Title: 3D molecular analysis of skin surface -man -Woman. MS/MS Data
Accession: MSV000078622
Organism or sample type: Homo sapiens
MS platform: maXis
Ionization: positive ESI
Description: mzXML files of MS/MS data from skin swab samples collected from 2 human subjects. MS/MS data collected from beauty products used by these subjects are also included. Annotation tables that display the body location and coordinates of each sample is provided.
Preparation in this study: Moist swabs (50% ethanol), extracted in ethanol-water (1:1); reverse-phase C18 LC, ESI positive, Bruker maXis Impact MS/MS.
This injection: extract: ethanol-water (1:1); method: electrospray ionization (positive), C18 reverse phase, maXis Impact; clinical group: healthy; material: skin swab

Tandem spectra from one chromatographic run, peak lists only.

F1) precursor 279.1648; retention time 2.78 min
98.9738	64
102.0722	80
115.0513	72
136.9003	95
147.0760	70
160.9769	84
179.1064	73
193.1508	66
205.0893	69
209.0783	81
211.0710	66
215.1061	97
235.1203	66
236.0856	69
237.0915	97
251.1415	70
261.1253	100
262.0619	81
262.1489	72
262.3100	78
270.0171	92
277.0999	67

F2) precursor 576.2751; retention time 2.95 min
135.0416	72
164.0745	78
181.0529	81
189.1177	77
216.0645	62
223.0674	78
309.1758	87
323.1657	91
333.1182	84
356.0885	69
425.1058	78
428.1186	73
433.0738	98
454.7654	67
492.7392	81
517.4876	81
527.2112	69
548.0616	64
560.5707	86
568.2626	72
574.2602	78
574.5845	100

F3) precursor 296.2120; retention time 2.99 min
130.9339	43
133.0849	74
137.0610	41
143.1209	43
145.0629	44
146.0927	42
151.0335	39
155.0995	47
160.1280	39
161.1385	41
177.1166	53
189.0410	43
199.1215	46
212.0814	44
228.0944	43
238.1478	43
257.2438	66
265.0923	50
274.0573	46
277.1218	48
279.1438	68
294.2423	100

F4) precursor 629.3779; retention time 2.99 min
112.0391	53
181.0531	60
185.1622	55
195.1110	64
233.1472	51
271.1660	49
283.1469	77
288.1931	49
333.1435	48
343.1035	51
408.1847	48
433.2186	67
435.2007	52
455.2534	56
517.4919	62
559.0356	65
582.1409	52
586.2436	54
586.3400	48
591.3088	66
598.7307	65
627.3240	100

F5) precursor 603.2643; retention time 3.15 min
119.8332	12
146.0546	10
167.0706	17
208.9431	10
209.0482	31
222.2449	10
227.0569	71
245.0709	16
265.1051	21
359.1028	10
401.1584	11
413.2705	10
415.1622	100
416.1678	27
509.7847	10
513.6876	10
517.1030	13
517.3021	13
517.8997	12
526.7728	12
561.4758	10
586.3547	10

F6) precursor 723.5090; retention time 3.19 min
129.1028	54
151.0727	53
186.1030	56
198.0853	56
219.1212	64
221.1334	83
263.1583	95
328.2329	54
331.1959	56
397.2442	72
517.1118	56
570.1805	62
573.3395	55
602.0952	61
646.1248	57
646.3540	63
646.8656	100
647.7735	63
674.7358	59
678.8982	54
716.3545	79
721.2361	62

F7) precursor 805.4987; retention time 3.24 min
135.0602	65
137.0611	62
181.0479	61
219.0172	62
264.9952	100
310.1143	77
310.1704	70
326.9509	75
348.1685	63
370.1832	70
411.1978	66
484.7985	66
515.1726	66
560.2129	61
590.7529	63
667.0204	86
685.8956	68
722.3594	66
751.7476	83
776.0847	70
798.1086	96
803.3624	69

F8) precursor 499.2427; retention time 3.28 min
140.0685	60
156.0561	50
167.1010	52
254.1428	52
257.1847	52
277.1360	49
297.1940	53
300.1654	48
311.0852	60
314.2345	51
391.7251	53
406.7101	48
415.6641	54
419.2339	65
436.2013	49
441.1068	48
459.7578	55
474.4690	55
481.2714	63
491.0129	59
497.1750	100
497.2646	81

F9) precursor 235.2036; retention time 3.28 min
100.9893	30
105.0734	53
109.1012	42
115.9590	40
140.0567	46
148.1129	40
159.1163	33
160.9893	40
164.9829	50
175.1481	100
176.0355	14
176.1173	48
176.1494	37
177.0243	8
177.0879	15
192.1810	73
193.0869	54
198.1159	37
200.1546	41
207.0572	48
216.0934	39
233.1174	41

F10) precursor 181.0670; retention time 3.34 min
112.1339	61
121.0670	42
149.0104	37
156.0761	56
156.1378	100
161.0904	43
165.0520	47
170.0386	54
179.1142	27

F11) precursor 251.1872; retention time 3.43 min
114.0511	27
149.0155	48
175.1441	66
199.1254	42
204.1353	45
205.0889	67
209.9420	52
221.0354	60
221.1245	57
221.1452	58
222.7550	70
229.0779	57
231.0912	100
233.0860	67
234.0349	64
249.0703	78
249.1157	54
249.1472	67
249.2619	67

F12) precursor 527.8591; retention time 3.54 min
133.0851	47
144.0747	34
177.1084	37
188.1006	16
210.1156	12
221.1361	16
232.1279	16
245.1507	12
252.1655	20
254.1418	18
265.1584	13
276.1515	18
298.1654	13
318.2083	16
483.2826	14
516.3129	22
516.8137	15
524.8270	100
525.2710	14
525.3267	52
525.8251	40
526.3319	26

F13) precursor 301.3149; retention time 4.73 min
99.0787	13
177.0905	14
184.1777	8
235.7399	11
240.1972	12
240.2324	99
241.2360	17
245.9929	15
249.1207	19
255.1243	15
257.2677	12
258.2614	18
259.1928	12
267.1892	16
274.1362	20
289.7727	7
299.0426	11
299.1832	100
299.2973	9

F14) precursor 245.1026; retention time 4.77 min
107.0797	75
133.8875	68
149.0903	73
163.0687	100
190.9743	32
190.9963	36
197.1533	75
243.1263	86

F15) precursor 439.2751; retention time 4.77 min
93.0696	70
102.0679	78
124.0808	95
146.0926	77
151.0772	69
155.0929	67
169.0822	77
176.9843	77
181.0955	94
190.1173	84
195.1077	89
199.0916	75
201.0337	70
227.0402	69
303.0761	69
372.1603	100
394.7156	83
405.6667	81
420.2321	75
423.2439	81
437.1862	86
437.3360	75

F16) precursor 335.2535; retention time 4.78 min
135.0782	58
149.0174	66
149.0612	66
178.9994	53
181.0205	100
181.1223	69
192.0704	81
193.0949	77
205.1201	56
219.2050	50
220.1016	61
224.0010	48
237.2206	53
244.0083	58
244.9978	66
269.0754	47
290.7384	83
309.2064	69
332.2462	64
333.0846	59
333.1574	66
333.2022	78

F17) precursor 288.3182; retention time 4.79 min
106.0219	27
106.0859	100
108.0953	32
144.0984	75
146.1119	26
151.1512	32
160.8806	24
165.0544	35
169.1133	26
187.0377	29
224.2395	24
235.2053	29
241.1416	28
243.0241	25
254.2431	51
256.2280	28
265.1144	25
271.1819	42
272.2578	46
273.2607	28
274.7458	27
286.2895	74

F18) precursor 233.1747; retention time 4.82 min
124.1118	54
142.9445	46
145.0147	56
149.0224	53
155.1054	80
158.9605	54
160.1268	27
161.9526	25
163.9773	66
171.0988	59
174.1684	85
187.1329	51
194.1251	54
194.2249	78
197.1255	100
206.0389	73
213.1140	97
215.1057	37
215.1582	58
231.0579	51
231.0791	53

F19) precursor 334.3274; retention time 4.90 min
109.1052	100
111.0889	72
165.0876	67
201.0818	76
207.0055	67
221.1096	79
223.0907	71
227.1953	74
233.1072	72
240.0119	79
245.0758	78
251.1630	74
252.2048	69
277.1854	84
291.1764	81
298.0142	79
298.2701	71
317.2043	74
317.2903	97
319.2134	76
332.1665	91
332.2779	100

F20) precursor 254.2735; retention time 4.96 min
89.0348	60
95.9678	72
122.0124	16
127.0554	100
131.1045	55
135.0668	90
135.1130	62
163.0713	64
171.8441	52
219.1345	81
224.2384	88
236.2449	78
243.0861	86

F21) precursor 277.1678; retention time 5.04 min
121.1041	83
128.0803	100
134.0603	98
135.1154	72
137.0933	72
144.9189	47
177.0877	62
183.1016	48
191.0762	83
195.9064	82
197.1702	38
206.1075	73
215.1611	72
219.0167	57
222.9956	83
235.1168	73
247.2176	67
257.2451	45

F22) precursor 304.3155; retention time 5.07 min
109.0969	12
123.1161	13
124.0785	13
129.0076	13
130.9951	14
178.9755	11
179.1060	11
221.1155	11
222.2296	11
238.0981	13
240.2606	11
241.2652	12
251.2396	15
252.2364	15
256.2631	39
268.2647	100
269.2673	22
270.1113	11
283.0939	14
286.2730	82
286.3111	13
287.2780	25

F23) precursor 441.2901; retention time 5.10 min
143.0303	59
195.1414	74
206.0248	75
211.1317	64
215.1350	64
229.0720	74
239.1097	64
245.1384	49
263.7749	54
267.1566	54
269.0530	52
299.2146	52
303.1516	51
358.9099	52
362.1821	64
368.2134	61
376.2180	53
395.3688	51
425.1996	58
426.4973	63
439.1812	51
439.2242	100

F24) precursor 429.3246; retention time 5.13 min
133.0807	74
136.8373	74
185.0158	59
187.1522	81
191.1452	87
193.0483	71
239.0574	61
268.1236	57
289.2106	79
293.2041	69
294.9616	64
297.1598	66
299.1424	66
313.2793	70
319.6833	67
382.1468	56
388.2355	86
391.2330	91
399.2044	59
411.3532	100
414.2454	67
414.3791	57

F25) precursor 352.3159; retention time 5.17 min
115.0903	78
211.0995	64
217.1620	67
218.1867	100
219.1342	66
220.1015	69
223.0755	60
237.1040	90
265.0914	57
276.1094	72
289.1423	84
290.1041	60
293.3125	91
295.2857	66
301.0653	62
305.1639	62
306.1554	62
317.1685	69
331.1478	83
334.2330	71
340.6630	66
350.2719	60

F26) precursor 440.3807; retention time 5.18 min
128.9984	86
141.0544	61
151.1089	77
169.0976	76
184.0693	68
215.0762	71
223.0607	65
225.0415	69
237.1500	86
245.0132	73
267.1073	76
292.1923	68
320.1916	79
323.2683	100
329.1447	65
336.2917	66
378.6954	68
381.0147	58
384.1519	60
397.1743	65
438.2158	61
438.2556	69

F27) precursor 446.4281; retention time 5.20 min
95.0459	25
147.1166	27
169.8645	28
194.7743	27
204.0697	26
217.0654	27
238.8632	25
240.9715	29
285.1130	36
325.2645	22
326.8204	31
351.3680	28
351.9315	25
353.9914	29
365.1948	25
381.6950	27
384.1327	31
402.6862	25
416.1789	23
429.2669	35
430.3767	30
444.3682	100

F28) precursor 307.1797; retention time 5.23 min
107.8865	59
139.1068	63
158.1086	87
171.0363	73
171.1014	65
183.0342	57
191.0350	65
227.0583	59
234.1475	75
235.1382	75
239.1587	75
251.1536	84
252.0563	87
253.1380	67
256.1101	73
261.1248	97
275.7164	75
279.9288	100
290.1756	62
291.1999	65
304.9801	70
305.1608	60

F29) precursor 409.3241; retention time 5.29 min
123.0807	67
142.0198	67
151.0332	81
152.0522	81
224.0069	91
267.0781	62
268.2646	100
291.9510	86
307.9409	72
334.1823	61
352.1704	69
357.0155	69
371.3200	64
373.2705	61
374.3093	66
377.9022	84
383.1076	73
389.2667	78
391.2894	62
399.7406	69
407.1992	83
407.2313	61

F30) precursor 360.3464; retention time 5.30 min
124.1161	20
151.0723	23
151.1114	25
185.1157	17
191.0678	20
208.8562	23
227.8715	22
239.1093	28
241.2183	100
242.2149	21
242.8874	19
247.0047	24
251.1408	22
269.2680	23
279.1866	22
303.1616	19
305.0250	21
314.3151	22
315.1730	19
321.1789	20
353.1981	20
358.2359	17

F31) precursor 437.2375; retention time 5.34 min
93.0428	64
122.0564	67
151.0773	72
161.0953	58
174.1526	74
185.1348	57
188.0924	68
207.0199	74
215.8944	63
230.0910	54
344.1985	60
352.2491	65
379.2538	53
390.2256	61
393.2307	53
399.3193	61
401.0789	68
410.3740	67
434.2622	65
435.2278	89
435.2779	100
435.3577	61

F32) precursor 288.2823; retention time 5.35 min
93.0697	53
96.0126	48
97.0626	46
106.0845	100
113.8917	53
126.0257	56
131.0020	51
149.0103	44
158.1161	42
180.0447	43
194.0095	52
195.8619	37
205.2000	48
215.8973	55
227.2009	69
229.0176	46
268.2654	87
269.2715	39
270.2487	47
270.2749	49
273.2174	45
285.0964	43

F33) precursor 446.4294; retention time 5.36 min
102.0861	16
149.1293	20
173.7877	17
183.1122	21
184.8830	18
235.1442	17
255.2336	45
265.2602	20
274.1523	19
288.2026	19
307.1770	19
310.8287	18
325.2728	31
326.2703	19
327.2923	28
354.6808	18
384.1016	17
384.9757	21
413.3114	20
414.7553	22
424.7848	24
444.3660	100

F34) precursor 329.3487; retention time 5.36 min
79.0440	26
95.0867	31
104.0700	30
108.0126	30
115.0350	25
155.1053	27
232.9887	26
246.0705	29
250.1233	35
268.2617	100
269.2670	67
277.2218	27
283.0738	20
285.2610	23
286.2792	39
291.1934	21
300.1444	26
309.1750	27
312.2970	22
314.2906	20
323.2722	23
327.1861	53

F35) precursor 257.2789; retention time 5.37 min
97.1017	76
130.9951	76
140.0707	64
145.0794	90
177.8511	41
177.9414	71
181.1009	59
188.1142	72
197.0835	76
204.7953	100
213.1081	60
214.2251	98
219.1432	52
223.0490	64
223.1233	59
238.1134	64
240.1598	53
255.1969	66

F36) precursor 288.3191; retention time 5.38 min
100.9231	14
110.1030	10
111.0866	12
123.1115	13
143.0799	13
153.0844	17
161.0520	11
205.1996	10
215.1724	11
219.1311	12
227.1961	12
240.2663	12
252.2662	12
253.2683	11
257.0276	12
269.2710	12
270.2784	100
271.2798	31
273.1577	12
273.2124	11
282.0497	13
285.7750	11

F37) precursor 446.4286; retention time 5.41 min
95.0846	14
99.0428	25
100.0434	16
100.0853	14
109.0324	13
122.9792	16
165.0210	14
168.1080	19
190.1008	16
235.1470	16
238.1593	19
248.0910	16
255.2303	26
265.2567	15
309.2842	18
318.1652	15
325.2701	14
327.2834	25
352.8914	16
384.4056	16
427.3105	16
444.3669	100

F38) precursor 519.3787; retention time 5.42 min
156.1105	55
188.1086	69
191.0540	81
206.1330	61
264.1204	68
277.1750	59
284.1057	74
323.2326	56
344.3237	65
353.2204	59
357.6775	61
391.8937	55
405.2578	62
430.8349	57
440.7716	65
458.2759	76
470.9118	65
513.2845	66
514.3400	60
516.2720	55
517.1238	74
517.3559	100

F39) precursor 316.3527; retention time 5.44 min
106.0813	21
120.0551	25
130.9996	24
142.1295	28
155.0705	35
193.9919	24
211.0620	27
222.1196	24
233.1830	31
245.0694	19
257.1843	21
258.8496	17
265.0300	20
269.2582	23
280.1217	23
282.2755	32
283.2880	23
297.1353	20
300.2925	24
314.1740	24
314.3270	100
314.3680	20

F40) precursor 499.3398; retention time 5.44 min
104.1065	48
135.1175	58
137.0699	49
144.0839	61
145.0146	51
155.0928	60
200.1318	59
233.1131	54
273.0528	52
339.2469	45
341.9867	47
366.2954	100
396.1758	67
421.7877	45
436.1507	48
439.3191	45
443.2988	48
450.2431	71
459.1583	52
496.2646	46
496.2972	49
499.3394	73

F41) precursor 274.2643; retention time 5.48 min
91.0533	38
109.0989	75
118.9934	64
158.9578	48
171.0804	70
189.1553	54
194.0029	59
221.9357	22
230.8066	14
231.1302	45
241.1197	61
254.1772	70
256.1321	65
257.2416	68
265.2158	75
266.2201	67
268.0154	17
272.1996	94
272.2885	100

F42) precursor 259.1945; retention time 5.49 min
100.9891	40
117.0908	85
118.0488	29
149.0125	54
181.1596	51
189.0212	52
209.0689	43
223.0458	43
223.1915	13
224.0545	43
231.2391	38
241.1536	36
241.1876	46
250.9420	14
257.1001	54
257.1242	48
257.1580	42
257.2454	100

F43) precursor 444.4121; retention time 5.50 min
97.0645	68
99.0448	68
123.1203	70
141.1467	82
147.0611	64
161.1305	64
208.1378	76
245.2252	65
251.1313	67
290.9964	88
303.1304	62
325.2749	68
332.2171	77
341.0269	64
359.0338	68
363.1176	65
389.1490	65
400.7040	79
421.2811	71
429.3109	62
442.3531	100
444.4106	77

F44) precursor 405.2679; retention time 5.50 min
146.0830	49
183.0314	54
193.9115	100
225.1013	65
228.0728	58
239.0816	71
240.9252	75
246.2859	57
253.9553	48
345.1625	48
354.1749	70
358.1972	72
365.1187	61
369.2312	64
379.2109	65
384.7570	61
384.8350	80
386.2182	81
387.3336	55
388.2310	87
394.1978	70
403.2470	68

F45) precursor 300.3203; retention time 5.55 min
252.2676	15
264.2690	10
282.2793	100
283.2826	22
284.2832	4

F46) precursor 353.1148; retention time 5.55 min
106.0444	24
120.0835	6
160.1318	19
209.0518	23
218.1868	19
241.0179	23
243.0860	15
259.0835	15
272.9410	12
280.2050	21
311.1256	100
311.7064	10
311.8856	15
312.1326	61
313.1802	23
329.1485	18
331.1010	18
331.3001	19
332.3006	24
337.2523	27
351.2090	48
351.3083	27

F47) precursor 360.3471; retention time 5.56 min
104.0692	33
126.0993	28
132.1016	36
149.0660	28
186.8172	34
189.1089	26
199.1253	24
208.0604	28
228.1329	30
232.0692	27
233.1162	36
243.8125	37
253.0935	36
255.2314	100
256.2437	32
322.2211	28
325.3399	25
326.1588	34
344.0285	34
351.1443	31
358.2424	25
358.2914	75

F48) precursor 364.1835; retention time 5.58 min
95.0458	32
97.0683	32
120.9266	27
132.1020	30
135.0805	28
159.0105	34
165.0874	25
215.0587	25
222.1522	23
232.0781	25
239.1276	24
243.1634	24
289.9617	26
305.1102	25
321.1323	28
323.1201	35
331.8362	28
335.1868	28
339.1477	23
356.7108	29
362.2471	34
362.3228	100

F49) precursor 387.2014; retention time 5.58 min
109.1000	43
127.1068	54
171.1038	46
191.1104	46
201.1521	50
211.1544	45
227.8624	43
252.7199	56
282.2780	100
283.2794	76
285.2775	41
287.8207	44
305.1049	77
323.1185	90
325.1279	58
336.1494	43
341.1301	76
351.2298	44
364.1424	40
377.6931	43
385.2903	45
385.3411	94

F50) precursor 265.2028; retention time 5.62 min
149.1317	64
168.0849	74
191.0349	39
216.1195	30
223.1471	54
224.0755	62
235.8282	10
244.9543	33
247.1611	57
256.7505	46
259.7758	100
263.1222	56
263.2674	59

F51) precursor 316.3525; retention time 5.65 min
105.0284	39
121.1041	50
125.1270	44
139.0200	52
149.0571	100
175.1098	40
179.8338	46
191.0350	41
192.0016	47
193.1559	38
194.9606	44
207.0341	49
219.1139	49
234.8605	41
247.0987	41
252.0374	38
258.2828	41
264.1724	37
273.0661	49
296.1587	38
297.3050	54
314.3152	37

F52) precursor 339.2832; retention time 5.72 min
81.0003	44
114.9496	49
117.1361	44
130.0721	56
169.0874	59
223.0580	67
249.1455	58
250.2209	48
273.1516	70
275.1120	81
279.1891	91
280.1885	68
281.2421	47
291.0746	54
297.0600	57
299.1656	100
322.3070	46
323.2222	48
336.7691	46
337.0698	51
337.2013	49
337.2890	91

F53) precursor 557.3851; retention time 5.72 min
102.0660	87
147.1215	92
171.0623	72
172.1337	89
176.1251	73
195.1051	73
212.1361	75
227.1615	86
239.2510	75
286.2938	86
301.1797	91
316.0924	73
375.2130	95
401.2024	81
406.1601	73
407.2477	98
411.9153	75
460.7505	92
516.7307	92
534.2424	80
554.8760	95
555.2964	100

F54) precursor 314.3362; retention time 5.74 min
98.8628	11
105.0346	11
121.1063	12
137.0934	10
143.0707	12
144.9956	10
154.1379	11
155.1054	12
187.0623	14
209.0233	11
222.0428	11
225.0419	10
226.0461	10
228.1001	11
239.1976	11
264.2146	14
266.2825	20
277.2088	12
278.2882	11
296.2941	100
297.2919	25
297.3112	13

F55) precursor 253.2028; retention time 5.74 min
75.0927	18
94.1151	72
97.0979	53
103.1020	62
118.9936	72
123.0191	37
133.1013	48
137.1330	68
149.1367	57
176.8548	15
179.0555	100
194.0753	77
195.9093	82
217.1888	65
219.2171	48
251.1299	78
251.1632	78

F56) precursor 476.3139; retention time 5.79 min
95.0867	83
133.0989	61
187.1002	59
198.0877	61
199.1703	69
222.0901	60
245.1381	74
255.2307	100
332.2717	63
334.2151	60
345.2218	66
357.1473	99
359.1056	71
367.1560	60
380.7355	80
384.2225	71
396.2393	64
405.6789	67
428.1711	64
455.1888	69
462.3279	69
474.3755	60

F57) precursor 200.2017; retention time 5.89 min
128.1057	100
142.1232	61
154.1500	72
156.1408	52
158.0910	43
158.9654	57
159.1360	51
171.1169	68
180.1219	43
181.0659	46
182.1494	47
184.1692	63

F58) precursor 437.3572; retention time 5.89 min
114.8514	47
125.0579	66
130.9791	49
212.1330	81
227.1931	58
297.2952	59
323.3686	73
346.1502	61
348.1598	46
353.1344	49
357.1471	46
373.1435	59
376.2444	49
379.2989	76
407.2955	57
415.2496	50
416.3005	59
417.2593	49
433.8015	53
435.2337	100
435.2734	62
435.3572	63

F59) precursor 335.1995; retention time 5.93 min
194.0945	13
218.1692	19
219.0549	32
229.0597	22
235.2143	25
247.1217	20
253.2113	100
255.2032	23
277.1787	22
289.1358	23
293.2275	19
296.2236	19
332.3079	18
333.1990	50

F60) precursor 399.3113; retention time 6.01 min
129.1228	7
157.9834	8
161.0799	7
246.9733	7
251.2258	9
268.2436	9
282.2840	8
296.1892	11
296.2925	100
297.2957	20
308.2915	8
319.1314	7
339.1772	8
354.4220	7
356.1549	8
357.1506	21
378.1691	8
379.3247	7
385.8349	8
391.0315	10
397.2489	8
397.3687	11

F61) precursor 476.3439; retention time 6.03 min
102.0659	76
137.0652	77
159.1185	63
199.1364	65
276.9864	67
281.1818	66
287.2505	71
327.2161	68
345.2844	63
351.1286	61
357.1395	91
369.1393	93
392.1595	96
395.2256	83
410.1599	100
418.2435	67
428.1684	89
439.3064	70
461.3055	67
465.7999	70
473.8139	68
474.7976	63

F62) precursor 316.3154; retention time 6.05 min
106.0854	100
118.9436	15
128.0285	15
145.1009	21
165.1310	19
196.9941	21
197.1980	17
214.0853	23
227.0432	25
255.2275	47
257.2322	20
268.1623	27
291.0304	16
298.2668	16
298.3148	21
298.6809	19
301.0621	27
301.0863	17
301.1968	21
314.1812	19
314.2378	21
314.3147	21

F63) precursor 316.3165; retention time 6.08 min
93.0582	63
106.0842	69
127.0285	96
129.9064	55
158.8878	55
161.0548	100
163.9900	97
181.0099	63
265.1014	61
269.2747	61
277.2119	76
279.2333	58
279.2766	61
282.2809	54
285.1098	58
285.2643	52
299.2729	54
302.7461	58
313.2613	64
313.8180	67
314.1848	55
314.3082	66
